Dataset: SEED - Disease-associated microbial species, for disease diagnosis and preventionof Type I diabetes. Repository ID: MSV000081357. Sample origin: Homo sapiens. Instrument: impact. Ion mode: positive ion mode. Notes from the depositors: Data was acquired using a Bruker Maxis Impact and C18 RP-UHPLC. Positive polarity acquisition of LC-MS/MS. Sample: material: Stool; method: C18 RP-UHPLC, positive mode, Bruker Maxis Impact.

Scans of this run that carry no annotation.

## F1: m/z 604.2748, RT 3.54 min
m/z 434.1795, 1; 433.1755, 5; 419.1595, 1; 417.1704, 4; 416.1690, 19; 415.1658, 100; 395.2052, 2; 307.1530, 1; 281.0916, 5; 265.0830, 1; 264.0845, 7; 263.0811, 69; 246.0743, 3; 245.0705, 34; 233.0781, 1; 227.0597, 8; 211.1694, 1

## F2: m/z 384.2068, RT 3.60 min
m/z 384.2069, 100; 382.2359, 9; 382.1989, 15; 381.7012, 30; 381.1951, 16; 359.6860, 5; 277.0977, 9; 258.1370, 11; 251.0812, 10; 233.0703, 9; 207.0542, 9; 191.0723, 8; 181.0467, 8; 177.1115, 9; 133.0869, 17; 133.0659, 7; 107.0497, 8; 89.0593, 21

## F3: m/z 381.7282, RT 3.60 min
m/z 380.2149, 25; 379.2103, 54; 379.1786, 28; 359.1856, 28; 277.0967, 60; 258.1379, 31; 251.0805, 54; 240.1124, 24; 233.0702, 27; 225.1114, 22; 218.0995, 21; 207.0538, 44; 196.0854, 31; 181.0462, 24; 177.1125, 42; 133.0868, 100; 107.0489, 28; 89.0599, 62

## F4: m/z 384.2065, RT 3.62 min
m/z 384.2089, 100; 382.2290, 47; 381.2188, 29; 381.1901, 26; 365.2429, 40; 365.1920, 27; 364.2509, 21; 347.2329, 21; 258.1382, 38; 249.1040, 20; 247.0861, 24; 205.1296, 30; 191.0720, 35; 183.1507, 24; 181.0493, 28; 133.0854, 26; 133.0658, 25; 89.0604, 33

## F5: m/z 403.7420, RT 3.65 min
m/z 381.1995, 44; 321.1230, 18; 284.1391, 14; 277.0992, 43; 251.0811, 42; 240.1121, 22; 233.0728, 49; 225.1466, 26; 218.0993, 28; 207.0552, 40; 196.0865, 25; 189.0444, 14; 177.1129, 57; 174.0730, 29; 161.0656, 14; 144.0776, 19; 133.0865, 100; 89.0595, 97

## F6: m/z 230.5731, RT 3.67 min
m/z 216.0274, 9; 215.0238, 98; 198.0172, 6; 197.0132, 74; 181.0390, 4; 180.0063, 4; 179.0026, 44; 163.0286, 8; 160.9922, 22; 150.0636, 6; 149.0602, 42; 145.0181, 4; 117.0013, 4; 106.0377, 10; 105.0342, 100; 100.9913, 3; 95.0494, 12; 77.0392, 9

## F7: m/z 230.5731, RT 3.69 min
m/z 216.0275, 7; 215.0241, 83; 198.0170, 6; 197.0134, 64; 181.0397, 4; 180.0063, 3; 179.0026, 38; 163.0287, 6; 160.9920, 18; 150.0639, 6; 149.0605, 43; 145.0181, 3; 119.0016, 4; 117.0016, 4; 106.0378, 9; 105.0343, 100; 95.0492, 11; 77.0393, 10

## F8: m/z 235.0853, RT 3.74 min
m/z 233.0791, 100; 219.0162, 5; 215.0266, 12; 197.0137, 12; 181.0381, 6; 163.0315, 5; 151.1249, 11; 150.9859, 7; 133.1020, 5; 131.0869, 7; 122.0575, 6; 119.0021, 7; 107.0861, 5; 106.0374, 5; 105.0693, 12; 105.0348, 32; 79.0534, 5; 77.0372, 7

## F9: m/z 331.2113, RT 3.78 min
m/z 331.2114, 100; 329.1957, 3; 329.1472, 2; 301.0982, 6; 273.1037, 2; 257.1075, 2; 247.0922, 2; 217.0777, 2; 191.0703, 2; 191.0325, 2; 180.1015, 2; 151.0358, 2; 150.0643, 3; 149.0602, 28; 137.0962, 2; 123.0445, 2; 105.0339, 11; 95.0498, 2

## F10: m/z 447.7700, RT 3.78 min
m/z 446.2697, 30; 445.2395, 56; 433.2710, 27; 303.1100, 45; 301.0980, 58; 289.1053, 39; 263.0815, 52; 251.1644, 31; 247.0890, 30; 245.0703, 63; 237.1090, 28; 235.0869, 53; 234.0800, 41; 233.0767, 100; 180.1031, 84; 177.1118, 41; 133.0863, 55; 89.0601, 82

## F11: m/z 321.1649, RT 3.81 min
m/z 319.1530, 14; 304.1236, 21; 301.0970, 14; 286.1088, 10; 259.1170, 18; 258.1138, 100; 257.1288, 17; 230.1199, 40; 229.1360, 11; 216.1036, 50; 202.1178, 14; 195.0822, 11; 190.0873, 53; 187.0683, 9; 164.0719, 22; 162.0929, 9; 138.0915, 19; 138.0560, 12

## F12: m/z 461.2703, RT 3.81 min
m/z 459.2668, 12; 459.2269, 12; 458.2681, 13; 363.1255, 13; 289.0991, 11; 261.1028, 18; 252.1680, 13; 251.1632, 60; 249.1495, 31; 234.0858, 13; 233.0806, 100; 207.1127, 11; 205.0822, 14; 180.1020, 26; 177.1137, 27; 166.0878, 12; 133.0866, 39; 89.0600, 32

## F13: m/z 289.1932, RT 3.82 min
m/z 289.1933, 100; 287.1765, 3; 273.1952, 4; 272.1862, 6; 271.1823, 39; 271.1485, 4; 257.1295, 3; 218.0843, 3; 209.0703, 15; 197.0132, 4; 191.0607, 10; 175.0882, 7; 174.1151, 3; 173.1083, 8; 173.0496, 6; 161.1057, 3; 160.1003, 27; 159.0905, 4

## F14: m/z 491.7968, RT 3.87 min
m/z 490.2667, 1; 489.2679, 2; 476.3681, 4; 475.3650, 27; 474.3624, 100; 391.1003, 1; 303.1424, 1; 299.2375, 2; 293.1569, 1; 267.1609, 1; 233.0800, 2; 196.1086, 1; 180.1035, 4; 177.1138, 1; 133.0864, 2; 128.0717, 10; 100.0758, 1; 89.0596, 2

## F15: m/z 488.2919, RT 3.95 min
m/z 488.2908, 24; 486.2820, 8; 485.2928, 12; 474.3630, 30; 467.2774, 7; 345.1504, 7; 279.1595, 23; 277.1439, 32; 277.1001, 14; 261.1133, 17; 259.0887, 7; 249.1494, 9; 233.0809, 14; 197.1138, 12; 196.1100, 100; 180.1031, 12; 178.0987, 25; 110.0708, 7

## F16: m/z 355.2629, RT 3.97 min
m/z 355.2634, 100; 353.2418, 25; 353.1954, 18; 337.2544, 17; 335.2322, 10; 319.2405, 16; 281.2239, 13; 277.0952, 6; 264.2186, 13; 263.2148, 76; 259.0884, 10; 235.2173, 5; 209.0728, 6; 182.0831, 20; 165.0758, 9; 164.0721, 100; 136.0766, 36; 126.0930, 5

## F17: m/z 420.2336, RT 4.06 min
m/z 418.2711, 5; 418.2347, 5; 403.2609, 4; 299.1791, 28; 296.1506, 23; 295.1477, 100; 236.1335, 5; 235.1260, 5; 233.0801, 6; 205.0896, 4; 190.0648, 4; 182.0555, 4; 181.0509, 34; 180.1045, 5; 173.0634, 6; 167.0719, 7; 132.0820, 4; 126.0934, 7

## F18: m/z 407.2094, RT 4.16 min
m/z 407.2104, 77; 405.2798, 6; 405.2304, 34; 405.1964, 15; 389.1960, 12; 309.1709, 4; 294.1451, 4; 293.1415, 24; 291.1628, 3; 275.1311, 4; 265.1454, 12; 252.1304, 12; 251.1286, 100; 233.1182, 6; 227.1295, 4; 194.1187, 4; 180.1057, 5; 167.0695, 3

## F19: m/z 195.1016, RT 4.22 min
m/z 191.0627, 18; 185.0885, 20; 174.9857, 29; 153.1413, 23; 136.0795, 15; 135.0447, 26; 123.0909, 17; 110.0833, 13; 109.0765, 37; 107.0488, 14; 96.0700, 100; 56.9665, 17

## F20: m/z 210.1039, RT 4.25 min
m/z 205.0423, 4; 203.0987, 4; 201.0815, 5; 185.0873, 4; 184.9727, 6; 179.1537, 4; 174.9859, 12; 156.9755, 5; 150.0663, 6; 149.0616, 42; 133.0177, 4; 115.0086, 5; 109.0754, 4; 106.0375, 8; 105.0346, 100; 95.0860, 4; 95.0493, 12; 77.0400, 6

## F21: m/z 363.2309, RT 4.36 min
m/z 361.2534, 3; 361.2052, 7; 361.1674, 7; 348.2615, 4; 345.2205, 4; 303.2089, 4; 259.1342, 4; 238.1472, 6; 220.1354, 8; 181.1068, 10; 180.1039, 100; 178.1235, 10; 168.1038, 4; 149.0624, 3; 138.0921, 6; 134.0961, 3; 126.0923, 8; 83.0864, 3

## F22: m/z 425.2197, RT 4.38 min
m/z 425.2192, 100; 423.2764, 8; 423.2383, 19; 423.2094, 15; 422.2635, 4; 422.2315, 3; 302.1986, 4; 301.1941, 20; 301.1629, 5; 300.1859, 4; 291.1136, 4; 282.1141, 4; 265.1056, 4; 231.0562, 3; 227.1308, 4; 209.0810, 8; 180.1038, 6; 122.0982, 3

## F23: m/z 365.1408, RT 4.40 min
m/z 365.1389, 56; 363.2741, 32; 363.2181, 78; 363.1807, 62; 362.2729, 26; 349.2021, 23; 341.0960, 17; 313.0971, 17; 259.1392, 19; 217.0751, 15; 215.0249, 100; 203.1464, 30; 197.0134, 56; 179.0041, 24; 161.0976, 18; 160.9937, 15; 147.0802, 22; 105.0348, 23

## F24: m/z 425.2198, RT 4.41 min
m/z 425.2196, 100; 423.2381, 29; 423.2067, 19; 422.2535, 8; 410.3079, 4; 302.1972, 5; 301.1956, 25; 301.1542, 4; 300.1876, 3; 263.0837, 4; 261.1151, 4; 245.0709, 3; 231.0570, 4; 227.1301, 4; 209.0810, 6; 180.1026, 9; 161.1333, 4; 136.0772, 11

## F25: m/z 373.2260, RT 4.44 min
m/z 371.2390, 57; 371.1959, 44; 261.0061, 45; 217.1459, 71; 216.1980, 100; 215.0255, 77; 202.2180, 44; 163.1150, 40; 157.1029, 52; 151.0764, 62; 149.0603, 75; 133.1011, 55; 125.0971, 70; 123.0824, 41; 109.1019, 50; 105.0705, 44; 105.0353, 59; 83.0864, 53

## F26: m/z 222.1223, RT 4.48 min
m/z 188.1431, 5; 149.0139, 11; 148.1143, 4; 146.0970, 12; 145.0892, 4; 135.1011, 4; 134.0974, 100; 131.0016, 5; 120.0822, 5; 119.0738, 11; 118.0650, 7; 117.0705, 6; 108.0806, 4; 107.0854, 7; 105.0692, 4; 105.0444, 6; 93.0714, 6; 91.0538, 8

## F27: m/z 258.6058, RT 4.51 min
m/z 233.0353, 4; 229.0400, 3; 216.0281, 6; 215.0248, 68; 211.0289, 4; 198.0177, 4; 197.0144, 50; 193.0203, 3; 191.0615, 3; 179.0032, 29; 164.0793, 4; 163.0768, 32; 160.9928, 13; 133.0178, 3; 106.0380, 9; 105.0344, 100; 95.0498, 5; 77.0392, 5

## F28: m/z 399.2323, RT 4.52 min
m/z 293.1898, 13; 275.1792, 7; 275.1502, 3; 274.1464, 16; 258.1062, 3; 233.1668, 3; 215.0258, 4; 214.1245, 3; 180.1046, 2; 169.1070, 10; 168.1035, 100; 166.0881, 4; 151.0964, 2; 150.0927, 17; 126.0928, 4; 108.0813, 19; 107.0499, 32; 105.0349, 2

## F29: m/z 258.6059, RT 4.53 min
m/z 233.0348, 3; 229.0401, 4; 216.0279, 6; 215.0249, 60; 211.0298, 5; 198.0174, 4; 197.0139, 45; 191.0617, 3; 179.0031, 27; 164.0803, 4; 163.0767, 34; 160.9924, 13; 133.0183, 3; 112.9928, 3; 106.0381, 8; 105.0343, 100; 95.0498, 4; 77.0386, 3

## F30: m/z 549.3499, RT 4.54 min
m/z 549.3503, 43; 547.3276, 2; 427.2813, 3; 426.2781, 14; 425.2713, 26; 424.2644, 24; 323.0833, 2; 313.0996, 1; 302.1952, 3; 301.1912, 28; 300.1861, 100; 299.1787, 54; 285.1628, 1; 262.1167, 1; 261.1128, 7; 227.1562, 1; 215.0254, 1; 180.1043, 2

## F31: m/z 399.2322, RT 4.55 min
m/z 397.2242, 2; 293.1906, 13; 275.1781, 7; 274.1461, 12; 233.1670, 3; 215.0236, 5; 197.0128, 3; 180.1058, 3; 169.1070, 11; 168.1038, 100; 166.0900, 4; 150.0927, 16; 126.0922, 4; 108.0814, 21; 108.0538, 3; 107.0499, 29; 105.0341, 3; 83.0860, 2

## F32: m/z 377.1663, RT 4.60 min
m/z 314.1029, 5; 313.0995, 26; 296.0918, 8; 295.0888, 51; 277.0786, 10; 259.1062, 5; 258.1043, 100; 216.0282, 5; 215.0250, 66; 209.0709, 12; 206.0900, 12; 197.0853, 23; 197.0145, 46; 191.0613, 9; 179.0034, 25; 160.9924, 12; 145.0714, 9; 105.0343, 24

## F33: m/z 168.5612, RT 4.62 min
m/z 167.0242, 6; 165.0065, 3; 151.0287, 11; 149.0130, 19; 133.0175, 16; 131.0030, 22; 115.0064, 8; 113.9955, 4; 112.9923, 24; 110.9763, 6; 105.0353, 100; 102.9704, 4; 96.9975, 4; 95.0497, 27; 88.9917, 4; 84.9611, 14; 77.0396, 18; 56.9680, 8

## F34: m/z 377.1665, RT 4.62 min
m/z 313.0988, 29; 296.0911, 8; 295.0885, 55; 277.0775, 11; 259.1063, 5; 258.1043, 100; 255.0565, 5; 216.0278, 6; 215.0249, 67; 209.0707, 10; 206.0901, 10; 197.0854, 24; 197.0138, 43; 191.0612, 11; 179.0034, 24; 160.9933, 10; 145.0707, 9; 105.0342, 22

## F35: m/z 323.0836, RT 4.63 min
m/z 323.0822, 2; 313.0993, 5; 295.0885, 9; 255.0579, 2; 233.0342, 6; 217.0291, 3; 216.0279, 6; 215.0247, 100; 198.0186, 4; 197.0136, 66; 180.1031, 3; 180.0068, 2; 179.0034, 37; 160.9926, 16; 154.1249, 2; 149.0609, 2; 131.0011, 2; 105.0334, 2

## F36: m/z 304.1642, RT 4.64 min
m/z 295.0865, 15; 288.1216, 10; 287.1195, 84; 271.1239, 16; 269.1081, 74; 251.0976, 15; 247.0871, 16; 243.0933, 9; 231.0924, 33; 229.0779, 13; 215.0246, 100; 213.0821, 15; 209.0717, 14; 197.0140, 72; 191.0595, 13; 179.0031, 45; 160.9923, 16; 105.0341, 32

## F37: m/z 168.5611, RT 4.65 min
m/z 167.0186, 5; 157.0176, 5; 151.0280, 9; 149.0132, 20; 146.9964, 7; 133.0187, 20; 131.0023, 30; 115.0070, 13; 112.9921, 32; 110.9770, 5; 106.0392, 9; 105.0353, 100; 95.0504, 24; 84.9605, 28; 77.0399, 27

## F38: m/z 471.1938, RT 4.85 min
m/z 471.1946, 100; 452.3194, 8; 320.1110, 6; 319.1085, 36; 302.1008, 11; 301.0978, 79; 283.0872, 14; 281.0928, 7; 264.0858, 9; 263.0819, 86; 261.1116, 32; 259.0852, 9; 246.0765, 8; 245.1401, 8; 245.0712, 74; 233.0797, 12; 227.0607, 24; 180.1029, 15

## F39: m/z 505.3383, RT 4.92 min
m/z 505.3378, 100; 503.3005, 11; 503.2085, 1; 502.3188, 2; 283.1546, 1; 267.1573, 3; 265.1406, 1; 262.1198, 1; 261.1116, 3; 245.1380, 1; 233.0800, 1; 227.1250, 3; 202.0838, 1; 189.1141, 1; 180.1051, 1; 173.1330, 1; 163.0775, 1; 125.0962, 1

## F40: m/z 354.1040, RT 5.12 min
m/z 354.1024, 100; 352.2219, 35; 351.2115, 27; 349.2139, 13; 335.2697, 21; 317.2623, 13; 237.1044, 11; 161.1335, 10; 147.1171, 13; 145.1026, 12; 133.0991, 12; 125.0966, 14; 123.0802, 12; 107.0852, 11; 105.0453, 10; 105.0303, 11; 95.0840, 13; 81.0688, 12

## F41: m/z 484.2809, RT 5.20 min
m/z 482.3253, 10; 482.2510, 5; 481.3101, 2; 481.2475, 7; 279.1446, 2; 278.1386, 10; 277.1815, 2; 262.1133, 3; 261.1103, 37; 233.0769, 3; 227.1308, 2; 192.1027, 6; 181.1051, 12; 180.1022, 100; 149.0968, 2; 138.0929, 2; 126.0922, 3; 125.0955, 2

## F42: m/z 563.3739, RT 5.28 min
m/z 563.3741, 100; 561.3408, 18; 560.3777, 1; 560.3276, 2; 543.3347, 1; 505.3146, 1; 447.2696, 1; 421.2542, 1; 373.1868, 1; 363.2120, 1; 351.1829, 1; 337.1039, 1; 323.1830, 3; 261.1122, 3; 227.1275, 3; 189.1130, 1; 180.1016, 3; 125.0965, 1

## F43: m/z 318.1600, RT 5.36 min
m/z 258.0642, 3; 243.0718, 4; 242.0697, 50; 240.0531, 5; 225.0620, 3; 224.0594, 39; 222.0448, 4; 216.0915, 3; 207.0510, 3; 206.0487, 19; 198.0809, 3; 181.1048, 9; 180.1016, 100; 162.0913, 3; 138.0908, 8; 126.0917, 3; 121.0879, 6; 120.0802, 7

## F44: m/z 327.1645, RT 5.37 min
m/z 245.0700, 6; 244.1708, 14; 243.0714, 6; 242.0684, 30; 237.0642, 8; 225.0632, 5; 224.0603, 21; 219.0543, 9; 210.1361, 5; 206.0491, 11; 190.1214, 6; 181.1046, 11; 180.1017, 100; 138.0914, 10; 133.1003, 5; 126.0915, 6; 120.0803, 5; 95.0875, 5

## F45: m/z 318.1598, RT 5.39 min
m/z 258.0639, 3; 243.0728, 5; 242.0698, 47; 240.0537, 6; 225.0631, 3; 224.0596, 39; 222.0415, 2; 206.0485, 19; 181.1058, 10; 180.1018, 100; 170.0505, 3; 162.0898, 3; 150.0635, 3; 149.0589, 2; 138.0909, 8; 126.0914, 2; 121.0877, 7; 120.0811, 5

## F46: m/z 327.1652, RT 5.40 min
m/z 245.0697, 5; 244.1687, 8; 243.0704, 5; 242.0699, 38; 237.0630, 7; 224.0587, 31; 219.0555, 10; 207.0531, 5; 206.0483, 16; 188.1635, 15; 186.2220, 7; 181.1053, 8; 180.1016, 100; 138.0903, 5; 135.1161, 5; 133.1001, 5; 123.0439, 5; 93.0688, 5

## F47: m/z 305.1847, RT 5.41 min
m/z 263.0788, 33; 249.0649, 11; 245.0704, 43; 231.0548, 15; 227.0580, 18; 219.0507, 9; 215.0224, 8; 213.0422, 14; 201.0432, 7; 189.0461, 9; 181.1031, 10; 180.1016, 100; 171.0350, 8; 162.0912, 8; 138.0899, 7; 135.1124, 7; 119.0861, 11; 83.0869, 8

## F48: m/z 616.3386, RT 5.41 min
m/z 614.2542, 4; 613.3558, 5; 613.2535, 8; 540.0079, 3; 443.1597, 3; 385.1921, 3; 367.1541, 8; 349.1443, 5; 328.1712, 4; 327.1685, 31; 316.1714, 11; 315.1682, 100; 227.1273, 4; 203.0886, 4; 202.0833, 54; 181.1066, 4; 180.1014, 29; 148.0729, 15

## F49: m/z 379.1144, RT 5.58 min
m/z 379.1147, 100; 377.3140, 6; 377.2291, 29; 377.1552, 5; 376.2722, 4; 263.0826, 4; 247.0840, 6; 245.0661, 5; 215.0211, 6; 159.1157, 4; 157.1016, 3; 150.0623, 3; 149.0579, 5; 145.1002, 4; 131.0822, 5; 125.0916, 5; 121.0986, 4; 105.0334, 6

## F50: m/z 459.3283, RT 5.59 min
m/z 459.3289, 100; 457.3181, 25; 457.2629, 5; 457.2214, 3; 442.3156, 4; 424.3074, 3; 412.3073, 3; 299.2770, 3; 298.2736, 18; 296.2616, 2; 280.2642, 3; 263.0809, 2; 261.1081, 4; 173.1307, 2; 162.0751, 4; 161.1323, 3; 149.0955, 4; 125.0944, 3

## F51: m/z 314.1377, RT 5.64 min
m/z 312.3277, 5; 263.0781, 14; 251.1133, 7; 245.0710, 15; 231.0556, 11; 227.0566, 9; 213.0417, 5; 189.0434, 10; 150.0618, 8; 149.0589, 100; 137.0959, 6; 121.0998, 8; 109.1006, 5; 107.0833, 8; 106.0335, 5; 105.0325, 48; 95.0858, 13; 93.0701, 5

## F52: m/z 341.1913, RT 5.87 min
m/z 341.1913, 100; 339.3023, 10; 291.2767, 9; 285.1292, 19; 269.1309, 9; 269.1089, 8; 259.1655, 15; 247.0840, 11; 245.0660, 9; 215.0213, 10; 163.0754, 49; 149.0575, 8; 135.1164, 8; 123.0434, 9; 119.0872, 10; 107.0831, 8; 105.0318, 48; 93.0675, 10

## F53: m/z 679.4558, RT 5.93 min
m/z 679.4567, 100; 677.4403, 6; 676.3829, 1; 415.2799, 2; 368.2110, 1; 367.2056, 4; 367.1424, 1; 366.2344, 2; 366.1367, 10; 365.2274, 9; 365.1340, 39; 364.1179, 2; 363.2107, 2; 363.1746, 1; 363.1175, 8; 338.1069, 7; 337.1023, 30; 249.1444, 1

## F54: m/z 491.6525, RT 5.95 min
m/z 476.1068, 10; 475.1032, 36; 389.0875, 9; 372.0811, 3; 371.0778, 15; 345.0620, 4; 335.0966, 14; 334.0940, 100; 285.0623, 9; 267.0520, 8; 215.0207, 10; 197.0105, 8; 179.0000, 5; 160.9896, 3; 150.0616, 7; 149.0583, 67; 106.0357, 3; 105.0323, 45

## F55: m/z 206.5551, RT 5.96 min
m/z 198.0134, 9; 197.0100, 78; 184.0015, 5; 179.0008, 41; 160.9892, 16; 150.9810, 4; 117.0013, 5; 106.0360, 8; 105.0329, 100; 95.0484, 19; 77.0387, 8; 56.9671, 4

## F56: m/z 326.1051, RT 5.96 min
m/z 303.0690, 6; 269.0849, 2; 251.0739, 1; 226.0607, 3; 225.0594, 9; 207.0501, 4; 201.0414, 2; 200.0446, 3; 199.0433, 14; 182.0326, 1; 181.0337, 5; 163.0227, 2; 150.0618, 11; 149.0582, 100; 106.0362, 7; 105.0324, 81; 95.0475, 4; 77.0388, 3

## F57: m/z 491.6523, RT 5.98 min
m/z 476.1064, 11; 475.1029, 36; 389.0877, 10; 372.0807, 3; 371.0773, 16; 345.0620, 4; 335.0967, 14; 334.0939, 100; 285.0619, 9; 267.0517, 8; 215.0208, 10; 197.0104, 8; 178.9998, 6; 160.9896, 3; 150.0615, 7; 149.0582, 68; 106.0356, 4; 105.0323, 46

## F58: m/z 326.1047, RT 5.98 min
m/z 304.0711, 2; 303.0676, 5; 285.0599, 2; 251.0739, 2; 226.0611, 2; 225.0587, 10; 207.0475, 4; 201.0412, 2; 200.0458, 3; 199.0424, 15; 181.0328, 4; 163.0207, 2; 150.0617, 10; 149.0582, 100; 106.0359, 7; 105.0323, 81; 95.0486, 4; 77.0379, 3

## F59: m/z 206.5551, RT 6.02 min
m/z 198.0129, 8; 197.0097, 96; 180.0024, 5; 178.9993, 57; 160.9898, 28; 150.1271, 12; 116.9979, 11; 106.0409, 6; 105.0335, 100; 95.0473, 25; 77.0383, 13

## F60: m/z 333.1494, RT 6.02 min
m/z 285.0624, 2; 267.0521, 2; 215.0208, 14; 197.0101, 10; 178.9997, 6; 160.9896, 3; 150.0615, 12; 149.0582, 100; 106.0358, 4; 105.0324, 42; 95.0477, 2; 77.0379, 1
